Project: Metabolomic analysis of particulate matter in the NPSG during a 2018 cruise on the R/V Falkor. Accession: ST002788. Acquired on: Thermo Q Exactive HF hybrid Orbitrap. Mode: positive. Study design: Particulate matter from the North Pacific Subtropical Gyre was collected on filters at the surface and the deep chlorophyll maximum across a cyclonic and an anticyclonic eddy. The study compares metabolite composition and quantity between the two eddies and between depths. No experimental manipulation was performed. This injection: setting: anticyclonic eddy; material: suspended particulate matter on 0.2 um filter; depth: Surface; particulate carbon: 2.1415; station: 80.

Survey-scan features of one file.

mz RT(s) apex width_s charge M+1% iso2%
432.280 106 6.9e5 7 1 21 -
109.102 106 6.4e5 360 1 10 -
172.133 107 7.3e5 22 - - -
388.254 108 1.1e6 7 1 20 -
226.180 109 7.3e5 8 1 13 -
244.191 109 5.2e5 8 1 13 -
344.228 111 1.6e6 7 1 16 -
300.202 113 1.6e6 6 1 12 -
283.175 113 8.6e5 6 1 13 -
100.076 115 1.2e6 477 - - -
239.149 117 1.9e6 6 1 10 -
256.175 117 6.8e5 6 - - -
188.958 117 4.1e5 7 - - -
190.957 117 3.9e5 6 - - -
195.123 122 2.6e6 5 1 9 -
138.091 123 7.9e6 130 1 8 -
183.102 123 6.8e5 430 1 13 -
114.092 123 6.5e5 28 - - -
202.180 124 7.1e5 11 - - -
95.086 124 6.9e5 456 1 8 -
118.065 124 6.4e5 484 1 9 -
137.096 124 5.1e5 473 - - -
239.139 124 4.9e5 6 - - -
227.175 124 4.0e5 6 - - -
124.076 125 5.5e5 155 - - -
152.071 127 2.1e6 20 1 9 -
151.097 130 8.3e5 22 - - -
124.041 135 8.1e5 61 1 6 -
182.118 138 1.4e6 32 1 11 -
130.086 138 3.9e5 470 - - -
260.113 145 4.1e5 21 - - -
146.980 180 1.6e6 185 1 5 -
233.915 180 4.3e5 49 - - -
235.913 180 4.2e5 47 - - -
139.050 184 1.1e6 20 1 7 -
121.040 186 1.7e6 20 1 7 -
171.084 191 3.1e6 16 1 8 -
153.074 191 2.3e6 16 - - -
150.113 194 9.1e5 21 1 8 -
214.064 198 4.1e5 25 - - -
273.089 211 4.4e6 18 1 11 -
268.104 211 1.1e6 18 1 12 -
141.047 213 4.9e5 17 - - -
83.061 224 3.1e6 550 - - -
137.059 229 6.3e5 15 - - -
139.053 229 5.1e5 7 - - -
138.056 230 3.9e7 15 1 5 -
136.062 230 5.2e6 15 1 6 -
388.036 231 6.3e5 15 - - -
181.102 245 4.7e5 17 - - -
112.051 290 7.3e5 19 - - -
137.046 291 5.3e5 20 - - -
144.102 300 2.6e6 20 1 8 -
206.139 303 3.9e5 25 - - -
132.102 304 5.3e6 22 1 6 -
128.954 308 9.4e7 4 - - -
234.918 308 1.9e7 4 - - -
168.946 308 9.6e6 4 - - -
62.982 308 8.6e6 4 - - -
87.092 308 2.4e6 4 - - -
64.016 308 2.1e6 4 - - -
186.944 308 1.8e6 4 - - -
144.927 308 1.6e6 5 - - -
138.056 308 1.2e6 4 - - -
124.087 308 1.1e6 279 - - -
111.092 308 1.1e6 4 - - -
292.908 308 1.1e6 4 - - -
226.937 308 1.0e6 4 - - -
98.072 308 1.0e6 4 - - -
101.071 308 9.8e5 4 - - -
85.077 308 9.3e5 6 - - -
101.108 308 8.9e5 4 - - -
103.087 308 8.5e5 5 - - -
97.076 308 8.2e5 4 - - -
113.108 308 6.9e5 4 - - -
109.076 308 6.0e5 4 - - -
127.087 308 5.8e5 4 - - -
140.082 308 5.7e5 4 - - -
384.109 308 5.4e5 4 - - -
367.094 308 5.3e5 4 - - -
99.056 308 5.1e5 4 - - -
125.108 308 4.6e5 4 - - -
125.071 308 4.5e5 279 - - -
294.952 308 4.5e5 4 - - -
89.071 308 4.5e5 4 - - -
181.170 308 4.4e5 24 - - -
76.076 311 2.0e7 20 1 3 -
157.097 315 5.8e5 22 - - -
306.191 316 4.0e5 424 - - -
130.159 317 6.9e5 22 - - -
162.112 317 6.2e5 26 - - -
152.071 321 1.7e6 320 - - -
113.060 321 4.1e5 472 - - -
235.913 321 4.0e5 218 - - -
127.073 322 9.5e5 17 - - -
117.049 323 8.5e6 15 1 2 2
139.030 323 5.3e5 15 - - -
112.051 324 1.5e6 15 1 5 -
72.081 327 5.1e5 19 - - -
90.092 328 5.8e6 15 1 5 -
